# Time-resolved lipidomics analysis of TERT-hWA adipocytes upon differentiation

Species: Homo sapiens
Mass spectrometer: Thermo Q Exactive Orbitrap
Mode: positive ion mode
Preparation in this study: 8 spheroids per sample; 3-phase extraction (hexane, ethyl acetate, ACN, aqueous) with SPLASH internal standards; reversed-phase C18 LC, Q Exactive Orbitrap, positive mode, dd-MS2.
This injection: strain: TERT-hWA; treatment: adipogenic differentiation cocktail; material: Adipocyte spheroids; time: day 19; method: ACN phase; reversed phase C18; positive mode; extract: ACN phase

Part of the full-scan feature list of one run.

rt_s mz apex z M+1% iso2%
921 276.8789 4.0e4 - - -
924 316.1755 4.7e4 - - -
924 582.8635 4.4e4 - - -
924 277.1781 4.0e4 - - -
924 330.2642 3.8e4 - - -
927 801.6864 8.4e4 1 57 -
927 399.1786 6.3e4 - - -
927 820.7791 5.7e4 - - -
927 276.1196 4.2e4 - - -
927 563.8223 3.9e4 - - -
929 710.6306 1.8e5 1 46 -
934 954.7576 4.4e4 - - -
934 300.1139 4.1e4 - - -
934 276.1811 4.1e4 - - -
934 803.5438 3.8e4 - - -
934 296.2437 3.5e4 - - -
937 352.9836 4.5e4 - - -
937 536.8038 4.0e4 - - -
937 578.5429 4.0e4 - - -
940 677.5130 8.4e4 - - -
942 286.2745 3.8e4 - - -
945 309.2839 4.4e4 - - -
945 855.8301 4.2e4 - - -
948 834.6811 1.7e5 1 55 -
948 812.6992 1.4e5 - - -
948 397.1842 4.9e4 - - -
950 468.8161 3.7e4 - - -
953 378.3584 4.4e4 - - -
953 326.2690 4.2e4 - - -
956 279.1210 4.1e4 - - -
956 400.8282 3.9e4 - - -
958 305.2525 4.5e4 - - -
958 480.1586 4.4e4 - - -
961 869.7222 6.3e4 - - -
961 639.6605 4.9e4 - - -
964 319.2848 3.8e4 - - -
964 585.4779 3.7e4 - - -
966 843.7057 9.6e4 - - -
969 429.3196 4.6e4 - - -
969 328.3216 4.1e4 - - -
969 272.9418 4.1e4 - - -
972 837.6834 6.0e4 - - -
972 289.1416 4.1e4 - - -
977 980.2799 1.8e5 1 88 95
977 330.2642 3.8e4 - - -
982 489.8770 4.2e4 - - -
985 344.0352 4.6e4 - - -
985 399.2004 4.0e4 - - -
990 731.5602 6.2e4 - - -
990 329.1947 4.1e4 - - -
990 538.8007 4.0e4 - - -
993 741.6018 9.8e4 - - -
996 736.6462 9.5e4 - - -
996 647.5596 8.1e4 - - -
996 1032.7746 4.3e4 - - -
996 468.8157 4.0e4 - - -
998 278.1319 4.5e4 - - -
998 448.3510 3.9e4 - - -
1001 684.6152 1.1e5 - - -
1001 689.5705 7.5e4 - - -
1001 279.1804 4.0e4 - - -
1001 845.8008 3.9e4 - - -
1001 286.2746 3.8e4 - - -
1004 393.2885 5.0e4 - - -
1004 888.7671 4.0e4 - - -
1004 672.5268 4.0e4 - - -
1004 295.9429 3.7e4 - - -
1006 276.1196 3.8e4 - - -
1006 351.1787 3.6e4 - - -
1009 855.8299 4.2e4 - - -
1009 326.2544 4.0e4 - - -
1012 582.8636 4.0e4 - - -
1015 350.2179 4.3e4 - - -
1017 921.3138 1.1e5 1 75 -
1017 920.3128 1.0e5 - - -
1017 402.3584 5.5e4 - - -
1017 628.1943 4.2e4 - - -
1017 336.2385 3.6e4 - - -
1020 626.2130 4.8e4 - - -
1020 954.7557 4.3e4 - - -
1020 368.2923 3.5e4 - - -
1023 400.8283 4.4e4 - - -
1025 555.1778 4.5e4 - - -
1025 384.3478 4.0e4 - - -
1025 328.3214 3.5e4 - - -
1028 1054.2991 1.2e5 1 102 99
1028 616.5846 5.0e4 - - -
1028 353.1576 4.9e4 - - -
1028 761.5895 4.1e4 - - -
1028 381.3413 3.9e4 - - -
1030 272.9416 4.2e4 - - -
1030 322.2959 3.6e4 - - -
1033 300.2539 4.3e4 - - -
1033 278.1319 4.3e4 - - -
1033 385.2929 4.0e4 - - -
1033 321.2060 3.9e4 - - -
1033 703.8682 3.9e4 - - -
1033 336.2385 3.9e4 - - -
1038 790.6936 1.8e5 1 56 -
1038 310.2009 5.0e4 - - -
